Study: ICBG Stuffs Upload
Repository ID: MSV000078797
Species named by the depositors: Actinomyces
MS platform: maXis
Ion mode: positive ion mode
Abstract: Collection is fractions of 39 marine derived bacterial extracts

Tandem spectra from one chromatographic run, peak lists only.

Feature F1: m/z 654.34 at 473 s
- high (33-100%): 147.12,337.02,393.09,525.18,581.24,582.24,637.31,638.32,652.40
- mid (8-33%): 202.11

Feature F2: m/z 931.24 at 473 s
- high (33-100%): 158.97,226.95,659.29,660.30,660.31
- mid (8-33%): 293.17,362.94,423.19,727.26,872.73

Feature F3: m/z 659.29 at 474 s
- high (33-100%): 659.28
- low (0-8%): 295.17,385.17,391.16,402.31,457.34,505.36,600.51,659.45,659.52

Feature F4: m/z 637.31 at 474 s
- high (33-100%): 147.12,226.95,337.02,393.08,394.09,525.18,581.24
- mid (8-33%): 469.12,526.18,582.24

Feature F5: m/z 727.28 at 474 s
- high (33-100%): 659.29,660.28
- mid (8-33%): 148.12,252.88,347.19,454.04,634.00,685.43,686.43,687.45

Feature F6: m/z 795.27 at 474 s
- high (33-100%): 659.29,660.29
- mid (8-33%): 187.10,191.13,239.08,270.97,273.19,574.15,610.84,727.27

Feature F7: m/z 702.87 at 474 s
- high (33-100%): 659.28,660.28
- mid (8-33%): 158.96,226.95,405.36,560.47,632.61,661.30
- low (0-8%): 179.07,539.50

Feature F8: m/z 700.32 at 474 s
- high (33-100%): 226.95,659.29,660.30
- mid (8-33%): 158.96,294.94,352.91,589.11,660.39,661.29,698.59

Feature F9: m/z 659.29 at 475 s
- high (33-100%): 659.29
- mid (8-33%): 252.89,317.20,319.15,322.87,327.08,495.26,657.62,657.77,659.52

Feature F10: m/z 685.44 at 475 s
- high (33-100%): 353.28,685.44
- mid (8-33%): 140.96,162.94,235.05,283.26,344.96,347.25,652.79,660.73

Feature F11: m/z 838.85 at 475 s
- high (33-100%): 226.95,362.92,371.16,430.91
- mid (8-33%): 158.97,172.15,173.07,257.14,294.93,559.13

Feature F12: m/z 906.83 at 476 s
- high (33-100%): 178.14,226.95,566.90
- mid (8-33%): 57.34,158.97,269.13,303.98,362.93,394.88,436.41

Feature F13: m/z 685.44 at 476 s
- high (33-100%): 683.43,685.43
- mid (8-33%): 226.96,232.10,266.99,531.43,613.41,649.37,661.41,685.54

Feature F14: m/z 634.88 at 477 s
- high (33-100%): 158.96,226.95,329.19,569.31,597.55
- mid (8-33%): 126.67,265.85,499.36,601.13,613.73

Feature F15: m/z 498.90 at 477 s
- high (33-100%): 226.95
- mid (8-33%): 84.18,156.95,158.81,232.93,289.18,359.90,371.17,497.32,499.29

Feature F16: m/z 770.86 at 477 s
- high (33-100%): 158.96,226.95
- mid (8-33%): 103.64,157.99,159.97,362.93,396.99,631.54,656.56,664.39

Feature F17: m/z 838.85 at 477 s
- high (33-100%): 226.95
- mid (8-33%): 158.96,277.13,294.94,354.09,362.92,430.91,576.35,813.90,818.27

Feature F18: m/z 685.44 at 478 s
- high (33-100%): 685.44
- mid (8-33%): 121.10,164.07,372.16,489.87,667.76,682.44,682.56,683.44,685.55

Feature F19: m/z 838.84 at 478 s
- high (33-100%): 226.95
- mid (8-33%): 158.96,242.93,258.30,266.51,289.14,362.92,376.87,431.17,838.57

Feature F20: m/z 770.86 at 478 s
- high (33-100%): 226.95
- mid (8-33%): 135.08,227.96,262.18,297.22,362.92,364.82,415.24,430.91,527.44

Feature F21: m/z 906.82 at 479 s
- high (33-100%): 158.96,226.95,362.93,625.86
- mid (8-33%): 135.00,186.18,300.11,430.94,566.90,889.68

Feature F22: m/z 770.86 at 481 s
- high (33-100%): 158.96,226.95,362.91
- mid (8-33%): 93.80,185.89,420.87,430.85,430.91,745.50,770.50

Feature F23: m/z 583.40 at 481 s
- high (33-100%): 583.39
- mid (8-33%): 158.96,185.89,209.13,226.96,377.17,517.30,547.30,550.26,562.97

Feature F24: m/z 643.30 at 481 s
- high (33-100%): 172.61,184.88,268.02,371.16,372.17,373.17,374.17,475.22,612.38,641.54

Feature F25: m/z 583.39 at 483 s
- high (33-100%): 583.40
- mid (8-33%): 66.91,241.31,278.19,290.07,364.88,371.17,402.84,510.35,557.68

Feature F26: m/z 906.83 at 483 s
- high (33-100%): 226.95
- mid (8-33%): 79.23,109.33,158.96,294.94,362.92,468.94,489.36,815.74,838.94

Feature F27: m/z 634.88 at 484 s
- high (33-100%): 158.97,226.95
- mid (8-33%): 90.98,97.04,569.32,595.86,611.07,614.09,624.40,631.33

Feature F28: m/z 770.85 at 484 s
- high (33-100%): 158.96,226.95
- mid (8-33%): 227.96,335.12,362.93,405.24,430.92,514.55,565.82,685.45

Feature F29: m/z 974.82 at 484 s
- high (33-100%): 158.96,226.95,228.96,430.91
- mid (8-33%): 352.95,748.95,837.50,882.74,911.53,915.58

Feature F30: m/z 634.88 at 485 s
- high (33-100%): 158.96,226.95
- mid (8-33%): 161.14,181.08,271.15,362.92,428.27,624.12,634.48,634.65

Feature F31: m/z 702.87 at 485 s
- high (33-100%): 158.97,226.95
- mid (8-33%): 54.49,128.95,265.10,528.82,667.93,699.47,699.77,702.72

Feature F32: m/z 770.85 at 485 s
- high (33-100%): 226.95
- mid (8-33%): 127.08,133.00,135.00,135.12,158.96,228.96,270.98,294.94,768.63

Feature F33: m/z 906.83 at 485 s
- high (33-100%): 158.97,226.95,294.94,362.92,399.20
- mid (8-33%): 253.10,298.91,333.15,403.28,563.26

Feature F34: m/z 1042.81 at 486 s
- high (33-100%): 226.95,430.92,498.91
- mid (8-33%): 117.80,149.05,248.15,362.93,432.93,685.45,830.87

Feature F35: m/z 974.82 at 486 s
- high (33-100%): 226.95
- mid (8-33%): 108.05,158.97,162.94,362.92,430.91,500.37,671.37,686.47,699.22

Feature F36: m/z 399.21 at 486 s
- high (33-100%): 58.41,142.94,156.14,229.14,253.98,319.22,397.28,399.17,399.22,399.32

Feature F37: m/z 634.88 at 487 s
- high (33-100%): 158.96,226.95
- mid (8-33%): 138.64,195.18,258.99,277.09,279.16,434.88,436.29,631.75

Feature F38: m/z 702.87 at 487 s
- high (33-100%): 158.96,226.95
- mid (8-33%): 97.11,227.96,266.13,293.28,559.48,636.61,700.62,702.50

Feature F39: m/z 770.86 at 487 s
- high (33-100%): 158.96,226.95
- mid (8-33%): 294.95,362.91,430.92,659.57,667.57,739.86,746.82,768.53

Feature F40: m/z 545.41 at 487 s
- high (33-100%): 543.45,545.40
- mid (8-33%): 144.93,164.61,178.99,188.99,365.25,481.96,543.48,543.54

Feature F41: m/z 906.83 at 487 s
- high (33-100%): 158.96,226.95,362.93
- mid (8-33%): 228.95,247.10,314.33,364.96,430.91,431.90,829.73

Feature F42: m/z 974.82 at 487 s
- high (33-100%): 66.68,186.78,226.95,294.94,298.92,362.93,498.90
- mid (8-33%): 46.57,158.94,399.18

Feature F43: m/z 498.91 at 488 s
- high (33-100%): 158.96,226.95
- mid (8-33%): 72.15,86.59,150.09,159.99,275.13,410.22,457.32,483.25

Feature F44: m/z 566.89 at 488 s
- high (33-100%): 158.97,226.95
- mid (8-33%): 60.90,177.03,291.23,500.78,532.36,547.70,564.43,564.99

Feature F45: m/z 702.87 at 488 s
- high (33-100%): 158.97,226.95
- mid (8-33%): 90.98,120.96,164.01,331.30,360.03,499.88,537.47,682.96

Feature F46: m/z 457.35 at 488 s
- high (33-100%): 457.35
- mid (8-33%): 95.09,234.20,245.32,249.19,252.86,276.87,280.92,309.42,455.35

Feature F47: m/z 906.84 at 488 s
- high (33-100%): 158.96,226.95,362.92,430.92
- mid (8-33%): 94.34,227.96,362.96,415.19,539.92,641.45

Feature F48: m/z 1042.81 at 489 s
- high (33-100%): 226.95,362.92,430.91
- mid (8-33%): 135.00,158.97,203.07,226.92,477.30,604.69,604.84

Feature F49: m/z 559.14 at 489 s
- high (33-100%): 308.90,345.14,398.88,427.31,559.13,559.22,559.39,559.42,559.51
- mid (8-33%): 330.88

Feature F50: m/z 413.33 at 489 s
- high (33-100%): 413.32
- mid (8-33%): 59.04,184.88,189.41,197.07,223.73,333.20,371.16,371.24,391.20

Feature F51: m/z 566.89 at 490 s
- high (33-100%): 158.96,226.95
- mid (8-33%): 81.62,217.19,270.91,320.19,503.38,563.52,565.33,565.37

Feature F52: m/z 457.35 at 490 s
- high (33-100%): 457.29,457.34
- mid (8-33%): 136.07,140.92,140.96,184.89,289.70,301.18,387.29,399.37

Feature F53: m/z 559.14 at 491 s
- high (33-100%): 251.12,431.19,435.24,471.27,494.12,527.84,557.48,558.94,559.13,559.40

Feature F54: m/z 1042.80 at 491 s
- high (33-100%): 226.95,362.93,498.90,595.96,637.43
- mid (8-33%): 158.96,427.31,566.92,741.92,988.88

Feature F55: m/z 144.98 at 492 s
- high (33-100%): 103.96,105.95,121.96,123.89,123.97,131.06,131.96,132.96,133.96
- mid (8-33%): 113.38

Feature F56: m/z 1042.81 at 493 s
- high (33-100%): 68.85,72.24,158.96,226.95,362.92,430.91,498.90,849.90,995.72,997.06

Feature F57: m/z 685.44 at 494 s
- high (33-100%): 685.43
- mid (8-33%): 293.13,379.42,599.39,606.82,665.45,683.54,683.63,685.58
- low (0-8%): 149.05

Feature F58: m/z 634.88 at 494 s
- high (33-100%): 158.96,226.95
- mid (8-33%): 88.27,90.98,135.28,143.06,144.04,191.45,604.40,615.45

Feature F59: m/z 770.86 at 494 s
- high (33-100%): 158.96,226.95,371.15
- mid (8-33%): 76.12,78.43,104.18,362.92,363.92,430.91,768.51

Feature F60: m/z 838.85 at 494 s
- high (33-100%): 158.97,226.95
- mid (8-33%): 87.64,136.10,208.21,324.82,352.83,362.92,386.26,418.22

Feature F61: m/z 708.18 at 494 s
- high (33-100%): 158.96,371.16,372.15,439.14,507.18,571.48,659.43,671.94,706.46,708.16

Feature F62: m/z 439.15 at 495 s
- high (33-100%): 371.16
- mid (8-33%): 130.96,135.00,171.94,191.01,195.10,240.92,323.26,372.16,437.22

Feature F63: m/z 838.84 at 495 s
- high (33-100%): 158.96,226.95,362.93
- mid (8-33%): 81.82,134.21,228.99,371.15,808.01,833.49,836.53

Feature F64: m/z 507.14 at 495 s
- high (33-100%): 301.21,371.16,372.16,505.34,505.42
- mid (8-33%): 85.98,100.29,129.97,331.26,507.30

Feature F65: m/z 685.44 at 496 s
- high (33-100%): 685.43
- low (0-8%): 230.92,270.99,433.18,506.86,515.32,629.15,669.41,682.80,685.59

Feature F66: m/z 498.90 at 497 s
- high (33-100%): 158.96,496.33
- mid (8-33%): 90.98,159.97,227.96,233.11,263.13,327.08,387.29,405.33

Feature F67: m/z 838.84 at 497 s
- high (33-100%): 226.95,362.93,437.18,628.60
- mid (8-33%): 102.88,179.07,334.44,580.00,734.42,836.72

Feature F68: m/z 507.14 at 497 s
- high (33-100%): 301.21,340.21,371.16,372.16,373.18,505.30,505.41
- mid (8-33%): 53.25,214.56,421.22

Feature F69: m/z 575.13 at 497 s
- high (33-100%): 137.06,165.09,226.96,301.21,335.23,371.16,573.48,575.39,575.43,575.46

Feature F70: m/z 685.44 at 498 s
- high (33-100%): 685.44
- low (0-8%): 186.11,219.11,258.11,682.12,682.47,683.44,685.22,685.55,685.69

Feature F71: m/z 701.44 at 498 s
- high (33-100%): 158.96,226.95,699.40,701.42,701.50
- mid (8-33%): 123.05,355.07,529.44,682.48,687.45

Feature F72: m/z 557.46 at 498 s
- high (33-100%): 301.21
- mid (8-33%): 49.80,161.10,283.27,302.21,345.25,554.33,557.30,557.41,557.48

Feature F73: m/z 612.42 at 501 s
- high (33-100%): 74.39,149.05,233.11,256.25,439.26,481.27,609.35,609.41,610.36,612.41

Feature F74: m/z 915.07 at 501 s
- high (33-100%): 98.27,158.96,226.96,301.22,371.16,570.53
- mid (8-33%): 372.17,437.21,520.05,655.42

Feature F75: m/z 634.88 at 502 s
- high (33-100%): 158.96,226.95
- mid (8-33%): 225.11,270.14,285.87,406.85,609.73,631.52,633.33,635.11

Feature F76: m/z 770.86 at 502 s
- high (33-100%): 158.96,226.95,294.95
- mid (8-33%): 165.48,232.10,321.88,579.09,665.52,749.00,771.01

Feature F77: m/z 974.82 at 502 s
- high (33-100%): 158.97,226.95
- mid (8-33%): 61.21,94.25,158.39,180.70,226.98,362.92,430.92,498.91

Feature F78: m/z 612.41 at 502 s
- high (33-100%): 612.41
- mid (8-33%): 137.14,181.07,200.13,233.08,283.26,371.15,609.43,610.08,610.35

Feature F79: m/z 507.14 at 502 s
- high (33-100%): 123.04,171.10,371.16,372.16,505.34,507.33
- mid (8-33%): 93.94,206.40,339.12,504.34

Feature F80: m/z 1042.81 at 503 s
- high (33-100%): 158.97,226.95,362.92,430.90,498.92
- mid (8-33%): 304.19,371.15,371.19,431.18,881.03

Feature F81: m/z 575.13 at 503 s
- high (33-100%): 67.41,203.17,359.71,371.16,373.16,447.33,571.50,573.47,575.36,575.42

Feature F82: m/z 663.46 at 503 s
- high (33-100%): 123.12,162.94,189.08,252.87,383.15,439.21,495.27,583.52,663.41,663.46

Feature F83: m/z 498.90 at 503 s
- high (33-100%): 158.96
- mid (8-33%): 61.99,151.14,167.46,174.12,215.68,226.95,227.95,363.12,497.32

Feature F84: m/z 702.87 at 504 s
- high (33-100%): 158.96,226.95
- mid (8-33%): 120.96,164.94,226.84,267.99,371.16,537.49,672.41,682.45

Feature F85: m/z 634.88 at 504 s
- high (33-100%): 158.96,226.95
- mid (8-33%): 176.97,227.95,251.91,350.82,405.43,412.50,566.81,618.09

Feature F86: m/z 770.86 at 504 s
- high (33-100%): 158.96,226.95
- mid (8-33%): 135.00,159.97,180.79,362.93,371.17,443.26,501.13,757.41

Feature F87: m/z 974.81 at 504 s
- high (33-100%): 226.95,430.92
- mid (8-33%): 129.29,258.16,309.14,362.92,437.17,701.89,726.87,915.19

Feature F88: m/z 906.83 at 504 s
- high (33-100%): 226.95
- mid (8-33%): 90.96,158.96,226.99,263.12,362.93,430.91,488.77,507.12,907.15

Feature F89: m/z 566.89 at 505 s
- high (33-100%): 158.96,226.95
- mid (8-33%): 83.49,118.47,145.30,226.99,298.93,563.37,564.40,565.30

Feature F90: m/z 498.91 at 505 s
- high (33-100%): 158.96,184.89
- mid (8-33%): 158.77,162.94,203.22,416.31,418.75,481.37,496.83,497.33

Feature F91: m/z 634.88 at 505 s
- high (33-100%): 158.96,226.95
- mid (8-33%): 79.58,136.14,159.96,184.89,371.15,393.30,595.50,631.50

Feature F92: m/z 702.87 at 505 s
- high (33-100%): 158.96,226.95
- mid (8-33%): 142.94,150.07,333.27,359.18,362.93,371.17,383.32,699.46

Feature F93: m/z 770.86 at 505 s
- high (33-100%): 158.96,226.95
- mid (8-33%): 111.09,123.41,362.93,475.35,604.60,736.98,767.64,770.68

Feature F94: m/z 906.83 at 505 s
- high (33-100%): 158.96,226.95,430.91
- mid (8-33%): 164.04,186.13,362.92,371.16,606.57,769.56,906.57

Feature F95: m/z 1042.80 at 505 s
- high (33-100%): 226.95,362.92
- mid (8-33%): 56.29,74.33,158.96,377.25,430.91,477.17,566.90,657.96

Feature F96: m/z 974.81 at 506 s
- high (33-100%): 226.95,362.93,430.91
- mid (8-33%): 78.68,158.96,243.94,498.88,498.91,524.86,628.06

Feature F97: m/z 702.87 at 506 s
- high (33-100%): 158.96,226.95
- mid (8-33%): 135.00,239.18,241.19,285.01,362.93,371.16,616.49,699.96

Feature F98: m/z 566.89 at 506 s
- high (33-100%): 158.96,226.95
- mid (8-33%): 88.06,90.98,107.97,223.09,228.95,307.96,539.47,563.35

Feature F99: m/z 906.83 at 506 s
- high (33-100%): 158.96,226.95,294.94,329.08,362.92,430.92
- mid (8-33%): 158.99,371.16,427.21,637.60

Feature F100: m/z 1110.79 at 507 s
- high (33-100%): 71.45,135.00,158.97,226.95,226.99,362.92,430.91,498.90,530.31,881.16
